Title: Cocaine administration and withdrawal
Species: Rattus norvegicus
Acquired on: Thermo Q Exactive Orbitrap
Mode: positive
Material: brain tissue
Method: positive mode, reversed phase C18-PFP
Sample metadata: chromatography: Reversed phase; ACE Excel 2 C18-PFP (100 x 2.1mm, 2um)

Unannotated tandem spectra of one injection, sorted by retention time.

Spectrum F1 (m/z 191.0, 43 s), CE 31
93.2 100%
99.0 9%
75.1 5%
57.1 2%

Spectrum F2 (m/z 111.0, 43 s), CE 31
83.1 100%
103.1 83%
69.2 64%
111.2 59%
93.2 49%
82.1 31%
81.2 27%
75.2 23%
88.2 20%
68.2 13%

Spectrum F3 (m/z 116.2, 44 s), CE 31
70.1 100%

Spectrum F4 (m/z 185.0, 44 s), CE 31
93.1 100%
75.1 5%
167.0 5%
110.1 3%
57.2 2%
86.2 2%
156.1 2%

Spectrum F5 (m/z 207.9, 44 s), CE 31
88.2 100%
190.1 58%
189.2 49%
109.1 39%
162.1 32%
164.2 21%
179.1 17%
133.1 12%
180.2 11%
198.2 9%

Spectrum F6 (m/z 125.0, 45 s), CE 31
97.2 100%
107.2 71%
84.1 65%
81.2 55%
96.3 42%
106.0 38%
82.1 35%
109.2 34%
108.2 31%
83.2 20%

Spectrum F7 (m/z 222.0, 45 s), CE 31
204.1 100%

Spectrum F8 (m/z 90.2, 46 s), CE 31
72.2 100%
62.0 10%
73.2 5%
61.4 2%

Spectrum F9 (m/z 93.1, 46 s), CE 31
75.2 100%
57.1 9%

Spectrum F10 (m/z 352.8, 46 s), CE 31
260.9 100%
255.1 94%
191.1 48%
335.1 40%
317.1 30%
254.5 20%
318.2 10%
316.1 7%
247.1 5%
224.9 4%

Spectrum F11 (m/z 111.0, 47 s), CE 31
83.1 100%
93.1 64%
69.1 42%
111.1 15%
68.1 14%
82.2 13%
66.9 8%
55.1 6%
101.1 6%
94.1 4%

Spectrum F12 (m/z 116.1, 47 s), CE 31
70.1 100%

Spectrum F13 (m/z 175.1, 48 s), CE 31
112.1 100%
129.0 76%
157.1 24%
130.2 5%
158.2 3%
70.1 3%
115.1 2%
116.1 2%

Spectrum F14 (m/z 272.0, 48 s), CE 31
254.9 100%
93.1 5%

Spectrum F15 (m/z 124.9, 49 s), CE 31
107.1 100%
97.1 96%
106.1 52%
96.1 32%
81.1 28%
68.2 23%
108.1 22%
125.1 16%
69.1 15%
79.2 13%

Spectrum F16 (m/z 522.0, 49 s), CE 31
486.6 100%
324.9 59%
504.7 12%
485.7 8%
342.9 6%
503.9 3%
342.3 2%

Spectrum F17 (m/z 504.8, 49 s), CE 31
405.8 100%
487.3 61%
324.7 50%
412.0 33%
406.9 25%
341.9 16%
255.0 13%
357.9 11%
390.2 9%
450.4 8%

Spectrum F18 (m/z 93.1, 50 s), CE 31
75.2 100%
57.2 7%

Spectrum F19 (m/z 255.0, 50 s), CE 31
123.1 100%

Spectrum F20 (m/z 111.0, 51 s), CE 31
83.2 100%
93.1 69%
69.2 52%
68.1 21%
67.2 13%
82.2 11%
94.1 11%
55.0 7%
81.0 7%
88.2 6%

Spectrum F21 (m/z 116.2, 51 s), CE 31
70.1 100%

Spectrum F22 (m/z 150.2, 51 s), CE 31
132.1 100%
150.1 87%
133.2 49%
123.1 32%
131.0 29%
103.2 14%
104.2 11%
90.1 8%
130.1 7%
107.2 6%

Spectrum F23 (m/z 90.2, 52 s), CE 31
72.1 100%
61.6 25%
62.2 16%
73.1 8%
90.1 2%

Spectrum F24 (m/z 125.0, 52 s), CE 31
107.2 100%
97.2 70%
81.2 34%
106.1 28%
96.1 18%
69.2 17%
68.1 13%
79.3 13%
83.2 11%
108.1 11%

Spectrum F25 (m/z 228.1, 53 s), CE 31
156.1 100%
182.1 93%
210.0 90%
110.1 11%
183.2 6%
157.2 6%
211.1 6%

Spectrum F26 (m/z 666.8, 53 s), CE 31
648.3 100%
649.6 92%
559.2 71%
375.3 69%
475.3 67%
550.4 66%
568.1 63%
558.4 59%
631.6 51%
549.5 50%

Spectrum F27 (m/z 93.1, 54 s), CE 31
75.2 100%
57.1 8%

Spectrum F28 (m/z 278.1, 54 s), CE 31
260.1 100%

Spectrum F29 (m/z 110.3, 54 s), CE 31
93.1 100%
67.2 9%
82.2 7%
81.2 5%
82.9 3%
68.1 2%

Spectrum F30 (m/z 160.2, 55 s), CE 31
101.1 100%
60.1 70%
83.1 7%
102.1 4%
143.1 3%
142.1 2%
55.1 2%

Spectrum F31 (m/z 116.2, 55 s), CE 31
70.1 100%
97.1 2%

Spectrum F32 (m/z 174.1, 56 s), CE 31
114.1 100%
155.8 16%
70.1 6%
112.1 4%

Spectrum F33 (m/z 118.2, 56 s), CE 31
72.1 100%

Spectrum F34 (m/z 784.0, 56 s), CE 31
324.9 100%
486.7 77%
486.0 24%
648.7 17%
324.3 11%
666.9 8%
504.5 8%
288.9 6%
271.0 5%
342.7 3%

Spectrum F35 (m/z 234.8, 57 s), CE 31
118.1 100%
216.9 10%
179.3 5%
72.2 3%

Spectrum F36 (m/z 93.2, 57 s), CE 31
75.2 100%
57.0 11%

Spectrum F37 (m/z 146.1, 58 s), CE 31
128.1 100%
87.2 89%
104.1 71%
129.0 50%
86.2 28%
60.2 11%
127.2 7%
88.1 3%
105.2 3%
111.1 2%

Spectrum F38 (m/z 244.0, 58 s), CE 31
112.2 100%

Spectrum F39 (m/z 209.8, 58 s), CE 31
163.0 100%
164.1 69%
192.0 59%
191.1 55%
173.1 53%
139.2 52%
167.1 45%
112.2 40%
120.1 29%
166.1 17%

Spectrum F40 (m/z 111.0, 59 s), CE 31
94.0 100%
84.3 84%
83.6 65%
82.3 15%

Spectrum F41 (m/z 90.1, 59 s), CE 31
72.1 100%
62.1 26%
61.5 13%

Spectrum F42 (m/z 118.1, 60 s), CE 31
72.1 100%

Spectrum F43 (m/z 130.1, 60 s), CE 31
84.1 100%
112.1 29%

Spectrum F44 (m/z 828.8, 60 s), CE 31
325.0 100%
811.2 98%
575.2 78%
648.8 67%
297.1 43%
809.8 35%
487.0 28%
612.3 10%

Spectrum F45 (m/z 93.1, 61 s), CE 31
75.1 100%
57.1 9%

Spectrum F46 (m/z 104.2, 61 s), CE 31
62.1 100%
86.1 77%
87.1 14%

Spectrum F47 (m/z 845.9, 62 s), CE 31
810.6 100%
486.7 90%
452.3 51%
828.1 47%
829.1 46%
437.4 36%
723.2 31%
800.4 29%
325.0 25%
795.5 22%

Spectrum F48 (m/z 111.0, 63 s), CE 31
83.2 100%
93.1 76%
69.1 54%
102.2 21%
82.2 19%
68.2 14%
111.2 9%
94.1 8%
67.1 8%
55.0 7%

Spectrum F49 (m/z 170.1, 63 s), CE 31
124.1 100%
153.0 20%

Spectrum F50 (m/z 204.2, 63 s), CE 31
85.1 100%
145.0 93%
60.1 13%
100.1 4%
186.1 4%
146.1 4%
185.1 3%
86.0 2%
125.2 2%

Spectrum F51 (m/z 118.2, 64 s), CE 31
72.1 100%
100.1 6%

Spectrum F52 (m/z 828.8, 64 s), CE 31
810.6 100%
486.5 48%
809.0 44%
746.8 37%
703.7 35%
603.2 23%
769.2 22%
503.3 15%
649.2 13%
667.0 12%

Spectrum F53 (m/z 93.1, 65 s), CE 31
75.1 100%
57.1 11%

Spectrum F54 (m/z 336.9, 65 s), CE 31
169.2 100%

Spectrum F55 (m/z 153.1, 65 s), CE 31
136.1 100%
107.1 33%

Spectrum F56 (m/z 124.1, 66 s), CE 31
124.0 100%
81.2 7%
106.1 5%
95.1 5%
107.1 3%
83.3 2%
97.1 2%
79.1 2%
57.1 2%
78.2 1%

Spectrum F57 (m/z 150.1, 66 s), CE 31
133.1 100%
104.1 30%

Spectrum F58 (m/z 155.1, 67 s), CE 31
137.1 100%
138.1 93%
108.1 32%
109.1 30%
107.1 8%
136.2 8%

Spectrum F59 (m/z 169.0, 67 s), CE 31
141.0 100%
152.1 28%
151.2 11%
142.1 6%
126.0 6%
124.2 5%
153.1 4%
123.5 2%

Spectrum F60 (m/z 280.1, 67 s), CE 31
262.2 100%

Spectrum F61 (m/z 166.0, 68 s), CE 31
149.0 100%
131.1 2%

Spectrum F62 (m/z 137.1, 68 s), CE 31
137.0 100%
119.0 65%
94.0 11%
81.2 8%
95.1 8%
110.2 7%
99.8 6%
108.1 6%
65.0 5%
90.2 3%

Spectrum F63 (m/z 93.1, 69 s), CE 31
75.1 100%
57.1 11%

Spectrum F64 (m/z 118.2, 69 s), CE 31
72.1 100%

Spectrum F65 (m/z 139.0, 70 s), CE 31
121.1 100%
83.1 11%
111.0 11%
95.1 9%
110.1 9%
120.0 7%
93.1 5%
122.2 4%
97.2 4%
81.2 4%

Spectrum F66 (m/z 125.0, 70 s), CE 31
107.0 100%
97.1 58%
81.1 22%
96.1 18%
106.0 16%
68.3 11%
125.1 10%
83.1 8%
69.2 8%
108.1 8%

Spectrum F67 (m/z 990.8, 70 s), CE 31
933.6 100%
947.8 36%
967.8 34%
648.8 31%
809.2 17%
381.2 11%

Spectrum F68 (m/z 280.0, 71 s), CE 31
262.1 100%

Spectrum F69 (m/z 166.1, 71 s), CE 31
148.9 100%
131.2 2%

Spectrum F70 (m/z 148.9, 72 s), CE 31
130.1 100%
131.1 86%
121.0 43%
102.1 30%
103.1 12%
107.1 7%
88.1 6%
132.1 5%
105.1 4%
120.1 3%

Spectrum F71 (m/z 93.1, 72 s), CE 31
75.2 100%
57.1 7%

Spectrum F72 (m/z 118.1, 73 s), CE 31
72.1 100%

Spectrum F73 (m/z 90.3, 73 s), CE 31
72.0 100%
61.8 66%
73.2 7%

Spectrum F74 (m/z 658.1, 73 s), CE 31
642.4 100%
564.9 69%
612.3 69%
471.3 52%
476.9 47%
645.2 31%
576.6 28%
467.1 24%
649.0 24%
491.9 24%

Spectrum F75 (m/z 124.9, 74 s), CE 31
107.1 100%
97.1 28%
81.2 18%
106.2 12%
96.1 12%
82.2 11%
69.2 11%
125.2 8%
68.2 8%
79.2 6%

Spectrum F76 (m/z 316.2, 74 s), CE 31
137.1 100%
154.0 98%
298.1 13%
119.1 3%
280.1 2%

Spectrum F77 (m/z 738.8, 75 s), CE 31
720.1 100%
551.5 65%
327.0 47%
324.8 37%
567.4 34%
404.0 33%
701.2 30%
694.3 22%
719.4 18%

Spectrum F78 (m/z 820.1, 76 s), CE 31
770.6 100%
737.4 94%
728.8 87%
275.0 77%
344.0 68%
486.6 48%
677.2 43%
637.5 42%
759.4 37%
657.9 35%

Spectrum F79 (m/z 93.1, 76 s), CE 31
75.0 100%
57.1 11%

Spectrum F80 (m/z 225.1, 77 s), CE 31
208.1 100%

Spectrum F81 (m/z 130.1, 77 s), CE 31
84.1 100%
102.0 2%

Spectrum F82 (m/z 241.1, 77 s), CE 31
196.1 100%
128.1 29%
84.1 23%
144.1 18%
197.1 11%
241.2 6%
223.1 5%
213.1 5%
168.2 4%
98.1 4%

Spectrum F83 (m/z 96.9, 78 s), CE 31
79.2 100%
69.2 79%
97.1 19%
55.1 15%
80.0 12%
68.0 8%
67.0 4%

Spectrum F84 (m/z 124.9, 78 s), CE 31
107.1 100%
97.1 7%
69.2 4%
106.1 4%
81.2 4%
125.1 3%
96.1 3%
82.1 3%
108.1 3%
83.2 2%

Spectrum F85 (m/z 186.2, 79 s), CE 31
169.1 100%
140.2 20%
168.0 6%

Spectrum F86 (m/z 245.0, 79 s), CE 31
113.1 100%

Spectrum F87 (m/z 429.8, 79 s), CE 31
186.2 100%
341.2 84%
353.1 27%
342.1 18%
412.3 17%
370.3 14%
413.2 14%
169.2 11%
382.0 8%
419.6 8%

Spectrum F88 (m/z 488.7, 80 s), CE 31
164.1 100%
326.1 36%
245.2 35%
470.1 19%
165.1 9%
327.3 8%
471.1 7%
244.5 5%
469.3 4%
356.0 3%

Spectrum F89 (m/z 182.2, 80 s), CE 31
165.0 100%
136.1 19%
163.1 3%

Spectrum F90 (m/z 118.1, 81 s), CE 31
100.1 100%
72.1 52%
76.1 4%
58.1 3%

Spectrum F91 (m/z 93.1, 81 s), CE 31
75.1 100%
57.1 13%

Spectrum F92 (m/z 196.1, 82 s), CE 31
178.0 100%
196.1 30%
179.0 7%
164.0 4%

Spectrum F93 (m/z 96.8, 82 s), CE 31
69.2 100%
79.2 77%
55.1 30%
67.2 9%
68.4 8%
97.1 3%

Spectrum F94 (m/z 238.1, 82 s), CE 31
220.1 100%
194.1 25%
221.1 10%
192.1 8%
178.0 5%
195.1 3%
202.1 2%

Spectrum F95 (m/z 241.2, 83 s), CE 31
196.1 100%
128.1 31%
84.1 21%
222.1 18%
144.2 16%
197.1 11%
213.2 6%
241.3 5%
223.2 4%
168.2 3%

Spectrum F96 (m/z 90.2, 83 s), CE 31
72.2 100%
61.9 64%
71.5 7%

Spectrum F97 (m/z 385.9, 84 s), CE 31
250.1 100%
134.1 7%
232.0 3%

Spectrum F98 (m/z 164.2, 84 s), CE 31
131.9 100%
107.1 56%
133.9 55%
118.1 32%
137.1 28%
146.1 23%
164.2 22%
89.1 15%
145.0 13%
136.2 9%

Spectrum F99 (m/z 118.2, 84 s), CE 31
72.1 100%
100.1 6%

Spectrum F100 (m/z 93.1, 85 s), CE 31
75.1 100%
57.2 11%

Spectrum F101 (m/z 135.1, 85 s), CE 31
117.1 100%
89.1 32%
86.1 25%
107.1 14%
88.1 13%
87.2 8%
93.1 5%

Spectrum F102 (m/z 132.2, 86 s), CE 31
86.2 100%

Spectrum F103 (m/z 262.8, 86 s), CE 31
132.1 100%
231.0 14%
173.0 6%
187.0 6%
86.2 4%
245.1 2%
248.9 2%
217.2 2%

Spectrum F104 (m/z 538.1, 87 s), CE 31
245.0 100%
406.9 43%
406.1 6%
528.8 3%

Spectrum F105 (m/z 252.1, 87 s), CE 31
234.1 100%
206.1 62%
136.1 42%
162.1 36%
192.2 14%
235.1 12%
188.2 7%
207.1 7%
163.2 3%
137.2 3%

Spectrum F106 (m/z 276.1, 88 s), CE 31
258.1 100%
145.1 7%

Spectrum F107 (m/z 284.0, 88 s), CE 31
152.1 100%

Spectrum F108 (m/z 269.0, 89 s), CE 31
137.2 100%

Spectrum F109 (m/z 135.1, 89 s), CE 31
89.1 100%

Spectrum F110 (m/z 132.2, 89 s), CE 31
86.2 100%

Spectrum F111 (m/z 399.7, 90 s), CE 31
267.3 100%
371.0 99%
354.1 93%
382.1 86%
328.0 83%
353.5 79%
381.3 79%
236.1 75%
363.2 70%
326.3 66%

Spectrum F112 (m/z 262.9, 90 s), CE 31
231.0 100%
187.0 71%
204.2 66%
173.1 66%
216.0 54%
244.0 54%
217.0 30%
149.1 29%
148.1 25%
132.2 24%

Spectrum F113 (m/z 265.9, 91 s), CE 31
191.2 100%
132.2 76%
219.0 44%
251.0 38%
247.1 26%
135.2 26%
234.0 19%
192.1 18%
248.1 17%
176.0 16%

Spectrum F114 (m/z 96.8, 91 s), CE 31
69.2 100%
68.2 76%
55.2 65%

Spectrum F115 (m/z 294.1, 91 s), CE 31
276.1 100%

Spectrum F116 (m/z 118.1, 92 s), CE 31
72.1 100%
100.1 2%

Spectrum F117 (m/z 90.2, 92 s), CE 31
72.1 100%
62.0 25%
61.3 14%
73.2 4%
58.2 2%

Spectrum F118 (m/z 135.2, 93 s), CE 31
89.2 100%
